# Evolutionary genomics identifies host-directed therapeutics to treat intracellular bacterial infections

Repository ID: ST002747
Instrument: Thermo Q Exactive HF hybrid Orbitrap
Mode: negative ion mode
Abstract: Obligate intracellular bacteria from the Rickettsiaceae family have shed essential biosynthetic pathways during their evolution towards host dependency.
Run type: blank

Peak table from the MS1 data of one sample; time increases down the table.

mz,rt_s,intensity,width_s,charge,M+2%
313.838,422,6.3e4,13,-,-
194.855,422,5.5e4,5,-,-
124.894,422,5.2e4,8,-,-
277.828,422,5.0e4,9,-,-
216.854,422,5.2e5,12,-,-
144.892,422,1.3e5,4,-,-
116.906,422,1.3e5,8,-,-
261.813,422,1.2e5,8,-,-
269.845,422,7.9e4,5,-,-
202.929,422,6.4e4,5,-,-
223.909,422,2.2e5,19,-,-
294.831,422,2.0e5,10,-,-
221.842,422,1.9e5,18,-,-
161.913,422,1.1e5,9,-,-
301.863,422,7.0e4,8,-,-
128.928,422,5.6e4,11,-,-
136.007,423,1.9e5,3,-,-
147.927,423,7.6e4,14,-,-
84.009,423,7.0e4,8,-,-
216.876,423,6.9e4,10,-,-
362.779,423,5.7e4,9,-,-
317.830,423,5.5e5,17,1,-
214.880,423,2.1e5,20,-,-
357.881,423,1.5e5,19,-,-
316.833,423,1.2e5,16,-,-
196.877,423,7.8e4,16,-,-
178.903,423,7.0e4,22,-,-
100.938,423,6.5e4,2,-,-
275.880,424,1.1e5,22,-,-
217.854,424,1.0e5,12,-,-
279.857,424,7.2e4,10,-,-
378.811,424,5.2e4,9,-,-
319.771,424,5.0e4,7,-,-
142.982,424,1.2e5,7,-,-
325.862,425,2.6e5,24,1,45
372.808,425,7.7e4,19,1,-
174.887,425,7.0e4,20,-,-
196.853,425,4.9e4,8,-,-
195.906,425,1.8e5,29,-,-
220.988,425,1.3e5,7,-,-
321.904,425,9.8e4,17,-,-
229.874,425,8.8e4,20,-,-
148.919,425,6.6e4,18,-,-
385.873,425,6.3e4,15,-,-
388.842,426,9.6e4,17,-,-
91.008,426,8.5e4,3,-,-
116.953,426,8.1e4,2,-,-
100.926,428,1.0e5,7,-,-
177.903,429,3.8e5,21,-,-
359.877,429,1.0e5,17,-,-
91.000,429,7.0e4,7,-,-
215.877,429,4.2e5,21,-,-
221.903,429,6.2e4,20,-,-
262.086,429,5.3e4,2,-,-
91.020,429,2.3e5,6,-,-
239.098,429,1.3e5,3,-,-
142.982,429,1.1e5,5,-,-
192.911,429,6.7e4,24,-,-
197.909,429,5.4e4,17,-,-
173.004,429,5.3e4,12,-,-
223.077,430,1.3e5,3,-,-
340.029,430,1.3e5,3,-,-
179.087,430,1.1e5,3,-,-
196.902,430,6.5e4,20,-,-
298.062,430,5.5e4,3,-,-
308.091,430,8.0e4,3,-,-
211.885,430,8.0e4,17,-,-
248.922,430,5.9e4,2,-,-
221.060,431,2.1e5,3,-,-
91.000,431,7.4e4,10,-,-
142.982,431,1.2e5,2,-,-
223.103,431,7.3e4,3,-,-
331.932,431,5.0e4,30,-,-
113.007,431,5.6e4,13,-,-
273.891,432,4.2e5,36,-,-
126.881,432,1.0e5,33,-,-
170.871,433,2.0e5,40,-,-
339.838,433,5.9e4,22,-,-
289.885,434,6.8e4,30,-,-
116.932,434,5.5e4,7,-,-
136.910,434,1.3e5,41,-,-
207.918,434,5.8e4,33,-,-
158.847,434,5.2e4,21,-,-
170.833,435,2.6e5,26,-,-
116.905,435,7.4e4,4,-,-
376.812,435,5.2e4,25,-,-
112.963,435,5.2e4,4,-,-
194.856,435,5.0e4,4,-,-
102.949,435,1.2e5,20,-,-
157.931,437,1.6e5,11,-,-
172.868,437,1.4e5,26,-,-
182.896,437,1.1e5,41,-,-
137.987,437,5.9e4,3,-,-
75.009,437,3.9e5,16,-,-
189.858,437,1.4e5,15,-,-
168.836,438,1.8e5,23,-,-
252.994,438,1.5e5,15,-,-
142.996,438,6.3e4,10,-,-
195.914,438,4.9e4,11,-,-
90.987,439,2.0e5,5,-,-
